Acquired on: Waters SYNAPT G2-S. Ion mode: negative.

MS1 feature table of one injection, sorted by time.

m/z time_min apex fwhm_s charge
865.612 10.17 1.3e2 9 -
254.809 10.17 1.2e2 10 -
120.020 10.17 1.2e2 6 -
206.966 10.18 3.7e2 17 -
222.840 10.18 3.1e2 26 -
217.854 10.18 2.9e2 4 -
239.835 10.18 1.8e2 7 -
184.954 10.18 1.8e2 6 -
353.168 10.18 1.7e2 8 -
164.939 10.18 1.4e2 45 -
193.086 10.18 1.4e2 13 -
435.204 10.20 5.3e2 5 1
526.194 10.20 3.7e2 16 -
391.224 10.20 3.0e2 6 -
149.994 10.20 2.4e2 9 -
547.018 10.20 1.5e2 27 -
235.100 10.20 1.2e2 10 -
219.981 10.20 1.1e2 9 -
434.238 10.22 2.3e2 12 -
371.130 10.22 1.9e2 10 -
337.036 10.23 1.7e2 6 -
593.177 10.23 1.4e2 6 -
587.160 10.25 9.0e2 12 -
303.159 10.25 3.2e2 8 -
357.156 10.25 1.8e2 8 -
349.000 10.25 1.7e2 19 -
218.998 10.25 1.6e2 16 -
272.819 10.25 1.6e2 8 -
527.189 10.25 1.6e2 14 -
864.618 10.25 1.4e2 9 -
369.173 10.28 2.3e3 5 -
100.933 10.28 1.0e3 59 -
489.237 10.28 1.0e3 17 1
144.923 10.28 7.4e2 25 -
178.955 10.28 2.2e2 25 -
380.899 10.28 2.1e2 8 -
409.236 10.28 1.7e2 7 -
134.894 10.30 1.2e3 31 -
837.582 10.30 5.0e2 6 1
609.144 10.30 4.5e2 15 -
